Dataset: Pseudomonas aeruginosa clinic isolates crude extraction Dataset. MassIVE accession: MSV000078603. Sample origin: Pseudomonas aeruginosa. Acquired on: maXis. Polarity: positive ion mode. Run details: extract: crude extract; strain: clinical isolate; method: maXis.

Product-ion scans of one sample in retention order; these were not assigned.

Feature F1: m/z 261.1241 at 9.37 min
- over 50%: 175.0570
- 10 to 50%: 85.0428	89.1148	130.0612	147.0612	148.0634	156.9046	176.0612	188.0643	190.0734	202.0761	230.0953	259.1640	261.1229
- up to 10%: 67.9103	102.0386	104.0451	129.0650	135.1226	137.0997	146.0570	166.8875	167.7984	173.0957	186.0447	187.0539	189.0713	194.9081	201.8867	217.0934	222.9171	225.1201	245.1138	246.1192	248.1186	259.1096

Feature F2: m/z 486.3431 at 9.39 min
- over 50%: 374.2190	486.3422
- 10 to 50%: 262.0975	375.2180
- up to 10%: 120.0428	156.9594	159.9665	161.1309	166.9852	198.8937	214.1581	217.9412	224.0619	226.9502	231.2554	263.1056	283.9738	284.1615	284.8694	291.2226	302.8802	311.2986	322.8548	327.2408	372.8329	376.2049	376.2348	411.9697	416.8001	425.3467	438.1835	443.8182	445.3078	483.4729	484.3699	484.4496

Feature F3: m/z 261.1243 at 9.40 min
- over 50%: 175.0571
- 10 to 50%: 107.1214	147.0596	176.0608	186.0582	188.0662	261.1213
- up to 10%: 67.0655	101.9563	112.9991	119.0056	141.9702	142.9768	146.0552	148.0271	148.0658	158.0553	158.8991	161.0400	170.0526	170.7875	172.0714	177.0658	187.0553	188.8687	189.0688	201.0652	232.1091	233.1096	236.9309	246.0021	247.1171	248.1280	259.1224

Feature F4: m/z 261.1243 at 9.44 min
- over 50%: 175.0577
- 10 to 50%: 54.9766	94.1118	102.9831	147.0646	156.8921	161.0450	176.0654	187.0538	188.0654	200.1017	202.0789	232.1061	245.1169	247.1077	248.1242	261.1221
- up to 10%: 70.0995	71.9079	117.0543	118.0614	119.0685	153.1059	170.1071	172.0766	173.0721	174.0495	179.0790	189.0721	194.9970	230.1014

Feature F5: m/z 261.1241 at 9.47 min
- over 50%: 175.0582
- 10 to 50%: 75.0173	94.0520	102.8903	142.0650	146.0528	147.0608	186.9900	188.0698	189.0701	245.1153	261.1221
- up to 10%: 110.9742	128.0434	131.0658	132.0765	158.0553	159.0646	160.0772	164.9174	174.0521	174.0836	176.0643	191.0234	200.0989	202.0789	216.1654	247.0014	247.1233

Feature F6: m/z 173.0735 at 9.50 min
- over 50%: 145.0724	159.0867	160.0952
- 10 to 50%: 75.1000	77.0308	106.0597	113.9441	115.0466	117.0655	118.0636	118.0787	127.0528	129.0650	130.0635	131.0680	144.0734	146.0782	155.0638	156.0763	157.0709	157.0814	158.0889	161.1006	166.1380	170.0897	171.0969
- up to 10%: 117.0500	142.0626

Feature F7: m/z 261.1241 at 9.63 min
- over 50%: 175.0573
- 10 to 50%: 113.9229	144.0825	147.0643	148.0682	162.0487	172.0693	176.0614	188.0650	189.0714	248.1221	261.1269
- up to 10%: 66.8962	133.0442	134.0934	146.0593	159.0546	174.0469	186.0501	187.0499	190.0761	197.8180	200.1017	219.0791	229.1369	243.1000	245.1046	247.1108	249.1285	254.2785

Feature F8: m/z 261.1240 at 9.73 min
- over 50%: 175.0586
- 10 to 50%: 88.8877	119.0841	137.0997	146.0571	147.0636	148.0730	176.0650	188.0650	189.0704	200.0989	248.1199	261.1239
- up to 10%: 98.9897	107.9692	132.0445	141.0049	142.1053	158.0528	159.1073	170.0760	174.0485	177.0671	177.2153	181.1371	190.0871	202.0761	213.9224	238.9990	245.1106	246.1081

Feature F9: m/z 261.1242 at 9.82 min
- over 50%: 175.0574
- 10 to 50%: 99.9299	119.0685	127.8724	134.0519	141.0426	145.9484	146.0565	147.0624	173.0224	173.0773	174.9455	176.0632	186.0488	188.0643	189.0716	190.0816	211.1647	220.0930	231.0981	233.0950	242.1427	245.1107	247.1046	248.1249	249.1254	257.0645	261.1237
- up to 10%: 58.0900	187.0526	200.0961	228.8750	234.1409

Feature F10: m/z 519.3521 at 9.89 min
- over 50%: 519.3514
- 10 to 50%: 407.2309	408.2328
- up to 10%: 295.1097

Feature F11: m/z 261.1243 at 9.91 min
- over 50%: 175.0578
- 10 to 50%: 137.1463	149.0306	172.0766	174.0469	188.0609	220.2022	234.1069	247.1179	259.1223	261.1224
- up to 10%: 83.0606	118.0592	146.0565	147.0655	159.0696	160.0646	172.1001	175.1113	176.0607	186.0555	187.0560	191.9564	202.0818	218.0910	230.2704	242.1488	248.1280	249.1379	259.1544

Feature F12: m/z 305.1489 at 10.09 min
- over 50%: 305.1494
- 10 to 50%: 113.0541	122.0935	163.9711	172.1039	173.1009	175.0616	187.0580	202.0507	219.8452	269.1757	275.1477	303.1858
- up to 10%: 184.1990	184.8339	201.8472	213.0824	230.1104	236.1478	276.1119	276.1582

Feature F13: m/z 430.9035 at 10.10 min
- over 50%: 158.9597
- 10 to 50%: 90.9720	226.9438	300.8737	322.8636
- up to 10%: 49.9304	76.9540	92.9998	133.9852	149.0233	156.0710	159.9630	160.9642	182.8840	193.9540	226.0402	226.8184	231.0679	243.0628	245.1636	256.0577	260.1544	262.1601	311.2565	380.3830	387.2333	390.2177	393.4541	415.1814	429.2444	429.2952

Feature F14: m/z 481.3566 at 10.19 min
- over 50%: 263.1896	481.3576
- 10 to 50%: 114.9932	140.9610	158.9612	162.9513	207.1375	209.9409	225.1708	226.9412	230.9271	240.1381	264.1910	265.1939	275.1081	278.7756	281.2055	299.1851	300.1009	312.1625	313.1703	317.1479	333.2591	343.2198	412.8260	417.2753	419.2238	436.3534	443.3071	450.7929	462.2503	466.4378	475.2120	476.5397	479.2138	479.2617

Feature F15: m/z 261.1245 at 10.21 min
- over 50%: 175.0567
- 10 to 50%: 126.0012	147.0611	159.0696	188.0635	189.0710	201.0990	245.1293	261.1228
- up to 10%: 76.9679	107.0411	130.0567	146.0589	147.0968	176.0624	186.0474	189.1394	190.0761	197.1276	199.1322	204.0318	205.0834	218.0645	225.2395	230.0893	233.1032	234.0952	234.1196	235.1128	239.0113	242.1488	245.0702	246.1110	247.1077	247.9839	248.1189

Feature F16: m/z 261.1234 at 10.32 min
- over 50%: 175.0573
- 10 to 50%: 51.0071	103.0578	146.0587	147.0618	153.8969	161.0526	176.0627	188.0651	195.0970	244.0872	245.1231	248.1190	258.8759	259.1544	261.1249
- up to 10%: 117.9966	132.0445	136.0467	148.0634	151.1555	156.1555	170.0526	174.1230	175.0876	176.0258	176.1366	189.0656	220.0782	223.1250	231.0830	233.0981	247.1202

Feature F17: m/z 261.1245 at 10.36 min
- over 50%: 175.0577	261.1238
- 10 to 50%: 55.9275	146.0512	148.0695	157.1339	162.0512	176.0629	188.0642	189.0724	244.0919	247.1301	248.0152	248.1312
- up to 10%: 114.9186	118.0614	119.1597	147.0582	157.0292	158.0528	173.0800	177.0777	186.0854	187.1097	200.0961	202.0846	207.0402	216.1332	233.0950	235.1158	245.1079	247.1091	249.1411

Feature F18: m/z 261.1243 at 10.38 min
- over 50%: 175.0589	261.1221
- 10 to 50%: 85.1198	120.9905	129.9025	133.0429	142.9935	146.0589	147.0622	149.8549	170.0915	173.0747	176.0594	177.0618	186.0854	188.0587	190.0761	218.9878	221.0619	245.1013	247.1077	247.1327	248.1280	258.1104	259.1225
- up to 10%: 166.1201	175.8332	203.0528	246.1144

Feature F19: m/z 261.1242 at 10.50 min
- over 50%: 175.0565
- 10 to 50%: 62.8878	64.9775	113.9080	122.9213	124.9918	130.0635	133.0520	138.8403	146.0575	147.0582	175.0823	176.0633	177.1359	179.1296	188.8113	189.0687	202.0818	220.1077	244.8896	246.1104	247.1264	249.1160
- up to 10%: 177.0697	188.0630	219.1026	245.1169	248.1218

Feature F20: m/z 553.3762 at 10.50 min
- over 50%: 313.1721
- 10 to 50%: 314.1768	553.3771
- up to 10%: 263.1906	315.1766

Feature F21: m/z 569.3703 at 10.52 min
- over 50%: 226.9441	569.3687
- 10 to 50%: 158.9594
- up to 10%: 98.0204	114.1501	129.9818	130.9087	159.9640	214.2367	216.1303	227.9477	228.9501	284.1515	288.1959	294.9259	313.1770	327.1872	329.1627	362.9243	364.9936	367.2276	386.9829	391.2399	401.1818	401.2159	402.1870	421.3034	467.9469	487.1273	505.3552	510.0925	552.0437	558.3661	566.4274	566.8582	567.3889

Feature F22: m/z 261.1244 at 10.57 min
- over 50%: 175.0571	188.0671	261.1262
- 10 to 50%: 62.9698	94.0616	117.8519	119.0663	128.9792	130.8268	133.9621	143.1291	146.0549	147.0631	158.0628	171.0345	176.0656	179.8091	187.0553	189.0681	190.0831	195.0970	229.1700	232.0758	233.0950	235.1097	245.1089	246.8795	247.1139	248.1247	249.1348	250.2097	259.1255
- up to 10%: 159.0696	189.1422	246.1144	247.9902

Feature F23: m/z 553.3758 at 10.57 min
- over 50%: 313.1729
- 10 to 50%: 314.1755	553.3759
- up to 10%: 222.8993	263.1900	264.1985	312.1646	315.1656	316.1757	551.3397

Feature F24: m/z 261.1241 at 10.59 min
- over 50%: 175.0594
- 10 to 50%: 146.0575	147.0647	176.0600	188.0646	235.1524	248.1500	261.1257
- up to 10%: 110.9533	124.8584	130.0567	133.0543	148.9262	158.1178	172.0635	177.0725	187.0553	188.1205	189.0729	202.0903	219.8540	230.1134	235.1006	244.1897	245.1138	246.1081	248.1217	249.1222

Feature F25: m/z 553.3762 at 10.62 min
- over 50%: 313.1724
- 10 to 50%: 226.9445	263.1927	314.1760	553.3748
- up to 10%: 60.9875	87.9955	119.9731	140.9553	145.0990	158.9492	198.0894	217.1139	217.9324	232.9220	242.9232	244.1213	256.2328	262.2696	264.2000	273.1947	287.1939	289.9443	290.1001	291.3244	301.8539	308.8993	312.1726	312.2469	313.2846	347.0629	389.1262	489.1928	519.8148	551.3497	551.4317

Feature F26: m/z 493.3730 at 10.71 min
- over 50%: 381.2512	493.3727
- 10 to 50%: 242.9092	269.1269	270.1303	382.2524
- up to 10%: 113.1239	125.0741	151.0040	157.0018	162.9335	177.0168	197.0410	219.2381	223.1275	226.9382	240.9154	244.8776	275.2698	286.2845	289.8596	294.0364	314.3134	330.8834	344.1380	375.9194	380.4412	384.2566	399.2792	399.6768	435.2530	462.3701	474.5272	490.2981	490.3857	491.3949

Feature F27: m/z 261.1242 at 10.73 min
- over 50%: 175.0574	261.1228
- 10 to 50%: 89.0659	131.0635	131.1455	146.0577	147.0638	176.0284	176.0617	177.0682	186.0501	188.0644	189.0710	202.0789	233.1042	241.0328	246.1206	248.1200	249.1421	259.1512
- up to 10%: 158.0503	161.0374	162.0512	174.8587	176.7972	178.8076	190.0240	190.0789	215.1197	244.1462	245.1106	246.0988	258.1435

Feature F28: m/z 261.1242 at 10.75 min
- over 50%: 175.0577
- 10 to 50%: 105.9696	119.0707	129.0560	146.0517	147.0610	159.0621	172.1079	174.0863	176.0613	184.9124	188.0688	190.0843	244.1120	247.1202	248.1286	261.1231
- up to 10%: 93.0535	107.0432	133.0429	134.0565	141.0450	142.8341	148.0655	161.0400	162.0512	176.0812	189.0792	199.0704	202.9224	206.0940	221.1713	230.0802	234.1287	249.7972

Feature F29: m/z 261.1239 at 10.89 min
- over 50%: 175.0599	261.1249
- 10 to 50%: 63.9777	86.0565	97.0128	115.0466	118.0636	119.0620	130.0612	133.0470	146.0543	147.0648	159.0621	164.8561	172.0661	176.0590	188.0654	202.0789	216.1478	225.9236	234.1135	245.1202	247.1296	248.1299	249.1317	259.2024
- up to 10%: 48.9667	221.9944	231.1012

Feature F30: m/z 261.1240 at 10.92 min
- over 50%: 175.0572
- 10 to 50%: 79.9328	133.0520	146.0571	148.0689	159.0646	170.2161	174.0548	176.0625	188.0661	189.0665	189.1340	189.9993	228.9171	231.0921	244.0903	248.1242	261.1257
- up to 10%: 122.0913	130.0691	147.0679	162.0537	170.0811	175.2139	186.0799	187.0519	190.0816	246.1129	247.1139	250.8645

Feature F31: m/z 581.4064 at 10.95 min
- over 50%: 313.1710	341.2032
- 10 to 50%: 226.9494	242.9160	286.1727	314.1745	315.1684	342.2061	420.8480	466.2985	578.4244	579.4232	581.4022
- up to 10%: 79.0479	126.0191	176.9295	209.0715	228.2225	232.2698	239.9008	240.9895	241.0667	249.1505	284.1246	301.8746	308.8819	313.8552	323.9138	330.8771	343.2039	371.2484	398.8624	452.8731	511.2342	520.8174	579.2570

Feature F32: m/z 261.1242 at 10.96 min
- over 50%: 175.0567
- 10 to 50%: 45.0535	47.0634	52.0766	63.9268	105.0666	108.1367	134.0565	146.0555	147.1089	148.0682	154.1512	158.0928	160.1754	162.0512	172.0687	176.0584	182.1799	187.0580	188.0644	189.0683	193.0824	195.9843	200.1045	202.1383	203.0840	213.9951	216.0981	221.1122	233.0965	246.1133	248.1248	254.0818	259.1191	259.2056	261.1220

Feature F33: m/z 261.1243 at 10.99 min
- over 50%: 147.0612	175.0572	176.0624	261.1221
- 10 to 50%: 60.8990	115.0978	130.0612	161.0413	163.8616	169.8555	172.0687	178.0690	178.1539	188.0597	188.1205	189.0710	190.0706	233.1017	245.1102	247.1452	248.1218	249.1222	250.1782
- up to 10%: 109.9165	151.1506

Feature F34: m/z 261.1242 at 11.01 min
- over 50%: 175.0568
- 10 to 50%: 133.0475	147.0643	172.1105	174.0503	176.0606	188.0651	245.1792	248.1272	261.1248
- up to 10%: 67.9070	94.0616	133.0796	146.0576	148.0658	158.0553	160.9794	163.0554	165.8126	171.0969	172.0714	190.0789	190.1172	192.0805	202.0789	203.0840	219.0967	230.0893	232.1065	246.1175	247.1202	248.0873

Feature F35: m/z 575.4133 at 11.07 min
- over 50%: 575.4125
- 10 to 50%: 463.2880
- up to 10%: 122.0913	165.0809	196.0706	227.1300	235.1646	243.9349	287.1805	306.9239	308.9063	333.1538	339.3359	340.1021	340.8729	351.1807	356.4110	371.1526	372.1697	379.8323	386.7442	407.4203	422.2143	424.6660	439.8130	455.8452	464.3028	485.7805	504.8590	512.9851	513.8730	521.7939	531.8100	556.7129	559.3441	573.3599

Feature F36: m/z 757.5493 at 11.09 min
- over 50%: 757.5506
- up to 10%: 158.9593	180.0972	184.0694	227.9551	274.1324	365.1950	398.8620	409.2169	418.9265	447.2946	454.2371	472.0520	515.3713	527.8314	529.8165	545.3624	557.3748	573.4599	584.3665	646.4276	649.2039	676.5023	690.6576	697.4593	707.4280	707.6608	710.5952	711.9266	715.4496	722.8104	724.4423	728.2161	753.2361	754.3774	755.1644

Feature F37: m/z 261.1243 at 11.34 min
- over 50%: 175.0571
- 10 to 50%: 53.9214	73.0883	94.0616	108.0767	122.1155	128.0524	146.0531	147.0600	147.0992	147.9327	151.0382	162.0487	164.8918	176.0603	186.0827	188.0660	189.0738	200.1355	202.0733	215.0409	225.1380	229.0797	234.1256	245.1138	245.2819	246.1080	246.1285	247.1159	248.1232	261.1216
- up to 10%: 157.1462	201.0623	201.2259	249.1285	259.2024

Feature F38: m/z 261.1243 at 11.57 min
- over 50%: 175.0584	261.1242
- 10 to 50%: 53.0457	58.0885	115.8608	119.0620	138.1427	146.0553	147.0610	159.0646	161.0439	163.0250	172.8707	176.0593	180.0759	188.0656	188.1450	189.0743	216.0923	232.1091	235.1860	245.1075	248.1258	249.1195	259.1223	259.1448
- up to 10%: 176.1050	176.7813	185.8521	221.1151	247.1264

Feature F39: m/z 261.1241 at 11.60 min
- over 50%: 175.0590
- 10 to 50%: 80.0698	106.0516	107.8679	124.8918	130.0612	133.0589	139.8334	147.0666	158.0578	162.0563	176.0617	176.1030	186.0474	187.0471	200.1355	202.0733	234.0851	245.1200	248.1343	249.1348	261.1228
- up to 10%: 111.1524	129.1712	146.0541	156.1928	161.0450	174.9928	188.0641	230.0863

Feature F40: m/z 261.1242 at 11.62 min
- over 50%: 175.0576	261.1245
- 10 to 50%: 135.0556	146.0637	147.0571	150.1399	152.0053	158.0553	175.0060	176.0587	177.0626	188.0659	215.0818	217.1637	245.0857	245.1183	245.7432	248.1280	252.8974	258.1238
- up to 10%: 58.0264	64.0923	132.0810	176.1974	178.7996	189.1586	203.0726	217.0905	232.1001	234.0587	235.1097	247.1077
